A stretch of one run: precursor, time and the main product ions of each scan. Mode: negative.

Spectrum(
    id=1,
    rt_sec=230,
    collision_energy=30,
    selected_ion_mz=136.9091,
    mass=[73.8947,87.9242,92.9189,93.0336,108.0208],
    rel_int=[3,4,100,22,17]
)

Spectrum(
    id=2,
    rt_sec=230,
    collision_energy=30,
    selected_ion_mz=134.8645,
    mass=[54.0240,90.9235,90.9969,91.9224,134.8647],
    rel_int=[2,3,11,3,100]
)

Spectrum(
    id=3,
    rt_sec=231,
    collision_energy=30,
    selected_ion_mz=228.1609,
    mass=[61.9870,82.9216,112.9849,122.9693,136.9489,138.9642,154.9593,164.8703,164.9223,164.9436,166.9601,167.1439,182.9546,210.1507,210.9501,211.1341,228.1613],
    rel_int=[3,2,3,4,4,58,25,3,4,2,13,51,100,4,26,28,55]
)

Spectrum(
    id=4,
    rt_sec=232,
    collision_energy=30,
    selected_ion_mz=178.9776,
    mass=[61.9873,90.9971,104.9271,134.9873,150.9541,164.9172,178.9777],
    rel_int=[1,66,6,100,2,1,13]
)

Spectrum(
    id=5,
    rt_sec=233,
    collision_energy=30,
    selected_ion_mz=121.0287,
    mass=[50.0376,85.9635,93.0335,121.0287],
    rel_int=[3,3,17,100]
)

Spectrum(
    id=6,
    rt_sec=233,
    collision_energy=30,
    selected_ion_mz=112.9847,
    mass=[68.9946,112.9850],
    rel_int=[100,3]
)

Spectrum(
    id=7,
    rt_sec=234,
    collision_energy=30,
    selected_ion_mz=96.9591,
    mass=[78.9580,79.9562,96.9591],
    rel_int=[30,6,100]
)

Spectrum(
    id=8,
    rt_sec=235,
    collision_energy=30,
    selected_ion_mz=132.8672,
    mass=[63.9913,68.9946,80.9850,112.9846,132.8671],
    rel_int=[2,20,2,7,100]
)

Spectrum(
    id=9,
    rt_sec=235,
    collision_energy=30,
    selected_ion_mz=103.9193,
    mass=[54.3569,61.9870,81.6448,82.5421,84.5757,87.9245,103.9193],
    rel_int=[3,3,3,3,3,4,100]
)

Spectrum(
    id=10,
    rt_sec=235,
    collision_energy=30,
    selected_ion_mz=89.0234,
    mass=[61.0478,62.4425,69.7163,77.0603,79.5486,89.0234],
    rel_int=[3,3,3,3,3,100]
)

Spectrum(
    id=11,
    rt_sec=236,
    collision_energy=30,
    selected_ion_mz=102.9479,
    mass=[54.5026,56.1654,66.7034,86.8432,87.9244,90.5934],
    rel_int=[12,13,12,13,100,15]
)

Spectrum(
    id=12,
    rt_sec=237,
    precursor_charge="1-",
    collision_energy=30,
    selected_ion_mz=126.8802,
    mass=[57.7703,61.1941,62.4666,83.0491,126.8802],
    rel_int=[7,6,7,9,100]
)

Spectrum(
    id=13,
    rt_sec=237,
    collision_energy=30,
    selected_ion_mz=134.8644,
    mass=[52.0356,69.9664,71.0936,90.9969,91.0536,91.9218,130.9547,134.8646],
    rel_int=[2,2,2,12,2,3,2,100]
)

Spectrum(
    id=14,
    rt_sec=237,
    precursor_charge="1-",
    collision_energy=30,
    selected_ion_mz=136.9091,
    mass=[87.9247,92.9190,93.0337,108.0210],
    rel_int=[4,100,26,13]
)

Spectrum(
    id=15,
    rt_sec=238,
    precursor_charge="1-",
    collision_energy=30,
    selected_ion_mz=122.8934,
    mass=[76.0729,78.9967,87.9240,94.9919,95.0129,95.1149,117.8570,117.9394,122.8935],
    rel_int=[11,66,14,26,13,10,10,11,100]
)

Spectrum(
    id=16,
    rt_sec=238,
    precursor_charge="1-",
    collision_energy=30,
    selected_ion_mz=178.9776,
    mass=[90.9972,104.9273,134.9874,150.9534,164.9300,178.9775],
    rel_int=[61,6,100,1,1,10]
)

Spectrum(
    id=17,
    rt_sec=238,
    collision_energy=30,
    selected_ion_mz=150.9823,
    mass=[63.0020,76.9815,94.9920,106.9564,106.9922,122.9513,136.0162,150.9826],
    rel_int=[45,1,5,1,100,1,6,6]
)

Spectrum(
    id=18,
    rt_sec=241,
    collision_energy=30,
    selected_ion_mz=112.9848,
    mass=[68.9945,112.9848],
    rel_int=[100,3]
)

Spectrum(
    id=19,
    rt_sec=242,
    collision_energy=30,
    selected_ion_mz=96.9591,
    mass=[78.9579,79.9563,96.9591],
    rel_int=[30,5,100]
)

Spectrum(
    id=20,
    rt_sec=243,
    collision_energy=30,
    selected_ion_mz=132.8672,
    mass=[61.9870,64.9793,68.9945,69.9950,100.1123,132.8672],
    rel_int=[1,2,18,2,2,100]
)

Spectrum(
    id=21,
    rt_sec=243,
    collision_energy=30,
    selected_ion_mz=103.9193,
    mass=[54.5206,63.2259,65.9341,67.4226,87.9243,103.9194],
    rel_int=[2,3,2,2,5,100]
)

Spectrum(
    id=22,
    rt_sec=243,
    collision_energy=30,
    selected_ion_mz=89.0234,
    mass=[59.0126,63.9037,65.0254,89.0234],
    rel_int=[4,4,4,100]
)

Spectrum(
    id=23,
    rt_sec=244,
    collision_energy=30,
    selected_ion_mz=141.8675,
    mass=[50.6014,59.2739,68.7040,80.0484,80.8432,111.2228,123.9013,124.6916,141.8676],
    rel_int=[6,7,6,7,7,8,43,8,100]
)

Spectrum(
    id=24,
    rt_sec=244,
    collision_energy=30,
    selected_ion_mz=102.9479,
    mass=[59.7254,87.9242,90.5269,92.6291,95.4069,100.3007,100.3122],
    rel_int=[15,100,16,18,16,16,20]
)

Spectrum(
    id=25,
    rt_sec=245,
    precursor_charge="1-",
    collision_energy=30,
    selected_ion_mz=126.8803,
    mass=[53.1495,68.9967,76.0038,100.6069,105.5921,126.8804],
    rel_int=[6,7,6,8,8,100]
)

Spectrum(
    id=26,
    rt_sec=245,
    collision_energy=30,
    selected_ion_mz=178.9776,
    mass=[90.9971,104.9272,134.9872,164.9368,164.9898,178.9778],
    rel_int=[70,7,100,1,1,8]
)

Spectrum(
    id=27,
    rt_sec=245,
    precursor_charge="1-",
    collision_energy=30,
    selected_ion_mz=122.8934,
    mass=[69.9749,78.9969,87.9240,93.1185,94.9920,95.0127,122.8937],
    rel_int=[14,69,26,11,27,24,100]
)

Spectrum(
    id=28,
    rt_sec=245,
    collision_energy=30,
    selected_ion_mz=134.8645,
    mass=[55.0007,74.0887,82.0346,90.9235,90.9970,134.8646],
    rel_int=[2,2,2,4,8,100]
)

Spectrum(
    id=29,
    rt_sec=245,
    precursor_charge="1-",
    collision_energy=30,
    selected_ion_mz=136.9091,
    mass=[52.9316,52.9960,87.9245,92.9190,93.0335,108.0207],
    rel_int=[2,2,3,100,15,7]
)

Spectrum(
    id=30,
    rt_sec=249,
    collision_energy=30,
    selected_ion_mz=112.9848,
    mass=[68.9946,112.9850],
    rel_int=[100,3]
)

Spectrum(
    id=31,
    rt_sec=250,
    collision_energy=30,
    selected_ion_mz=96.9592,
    mass=[78.9579,79.9562,96.9591],
    rel_int=[25,5,100]
)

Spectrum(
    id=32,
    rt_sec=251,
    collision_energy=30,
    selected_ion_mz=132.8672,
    mass=[68.9945,96.1242,112.9852,132.8671],
    rel_int=[15,2,2,100]
)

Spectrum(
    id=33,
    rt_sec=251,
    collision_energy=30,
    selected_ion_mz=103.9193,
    mass=[53.1694,55.5166,60.7949,66.7934,71.3448,79.4172,87.9243,103.9194],
    rel_int=[3,3,3,3,3,3,8,100]
)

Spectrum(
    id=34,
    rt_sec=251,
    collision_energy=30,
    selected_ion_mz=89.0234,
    mass=[52.4952,54.1230,57.5980,66.0079,66.5055,71.0128,82.1634,89.0234],
    rel_int=[3,3,3,3,3,3,4,100]
)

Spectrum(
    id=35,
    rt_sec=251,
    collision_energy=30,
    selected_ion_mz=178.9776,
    mass=[61.9871,90.9971,104.9270,134.9873,135.9120,150.9529,164.9310,178.9777],
    rel_int=[2,70,8,100,1,1,1,12]
)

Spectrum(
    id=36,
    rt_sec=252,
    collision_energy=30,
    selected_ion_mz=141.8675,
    mass=[51.6672,78.7667,82.7138,85.5436,123.9013,132.3454,141.8676],
    rel_int=[4,5,5,6,38,6,100]
)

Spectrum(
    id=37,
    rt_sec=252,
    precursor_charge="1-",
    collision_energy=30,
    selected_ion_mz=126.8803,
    mass=[80.1059,126.8801],
    rel_int=[6,100]
)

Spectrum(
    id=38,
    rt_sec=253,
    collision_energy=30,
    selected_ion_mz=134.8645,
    mass=[51.0036,90.9236,90.9975,91.9219,120.0326,134.8648],
    rel_int=[1,3,7,2,2,100]
)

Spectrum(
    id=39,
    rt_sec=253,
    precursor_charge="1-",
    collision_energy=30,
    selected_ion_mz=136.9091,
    mass=[89.0683,92.9190,93.0334,108.0206,112.0590],
    rel_int=[3,100,16,5,3]
)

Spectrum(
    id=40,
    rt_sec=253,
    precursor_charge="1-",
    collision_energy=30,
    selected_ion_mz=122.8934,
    mass=[56.0746,78.9970,87.9243,94.9922,95.0127,117.0462,122.8936],
    rel_int=[12,88,19,18,26,14,100]
)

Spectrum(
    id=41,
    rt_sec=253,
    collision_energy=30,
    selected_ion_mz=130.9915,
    mass=[61.9872,102.9881,113.8947],
    rel_int=[100,8,2]
)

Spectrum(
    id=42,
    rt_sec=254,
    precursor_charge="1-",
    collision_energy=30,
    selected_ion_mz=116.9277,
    mass=[65.9523,66.0087,73.0283,99.9248,116.9277],
    rel_int=[2,2,9,31,100]
)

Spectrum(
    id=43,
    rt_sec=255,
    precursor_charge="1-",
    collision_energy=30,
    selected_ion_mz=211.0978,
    mass=[57.9745,61.0328,61.9874,122.9690,130.9830,136.9497,138.9644,154.9601,154.9716,164.8751,164.9333,164.9441,164.9919,166.9720,167.1078,182.8853,182.9541,193.0871],
    rel_int=[7,4,6,10,6,6,13,8,11,22,6,9,6,12,100,30,12,8]
)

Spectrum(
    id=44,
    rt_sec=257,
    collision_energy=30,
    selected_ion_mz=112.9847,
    mass=[68.9946,112.9848],
    rel_int=[100,4]
)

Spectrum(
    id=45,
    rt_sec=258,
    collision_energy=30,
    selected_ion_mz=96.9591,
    mass=[78.9579,79.9563,96.9591],
    rel_int=[25,5,100]
)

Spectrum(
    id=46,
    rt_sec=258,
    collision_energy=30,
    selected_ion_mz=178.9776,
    mass=[61.9871,90.9971,104.9273,134.9873,164.9483,178.9777],
    rel_int=[1,65,7,100,1,13]
)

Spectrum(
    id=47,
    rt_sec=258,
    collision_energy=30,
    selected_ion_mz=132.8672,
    mass=[51.9257,68.9946,112.9846,132.8672],
    rel_int=[1,16,3,100]
)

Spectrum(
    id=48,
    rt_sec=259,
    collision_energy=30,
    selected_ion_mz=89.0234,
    mass=[50.2996,53.1276,53.1665,53.1731,59.0128,59.1546,89.0234],
    rel_int=[3,3,3,3,3,3,100]
)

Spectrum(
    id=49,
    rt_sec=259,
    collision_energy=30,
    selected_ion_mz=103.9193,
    mass=[87.9242,88.9207,95.0949,103.9194],
    rel_int=[5,3,3,100]
)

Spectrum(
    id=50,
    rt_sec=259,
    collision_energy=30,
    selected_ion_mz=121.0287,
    mass=[57.6079,60.5770,68.4736,77.5164,83.9747,93.0333,121.0287],
    rel_int=[4,4,4,6,4,8,100]
)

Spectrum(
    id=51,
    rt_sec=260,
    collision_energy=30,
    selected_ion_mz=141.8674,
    mass=[105.1362,115.9884,123.9014,141.8676],
    rel_int=[7,5,25,100]
)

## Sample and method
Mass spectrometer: Thermo Q Exactive Orbitrap
This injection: method: negative mode, reversed phase; run type: pooled QC; chromatography: Reversed phase; Acquity UPLC HSS T3 (150 x 2.1mm,1.8um); material: Cultured cells
Title: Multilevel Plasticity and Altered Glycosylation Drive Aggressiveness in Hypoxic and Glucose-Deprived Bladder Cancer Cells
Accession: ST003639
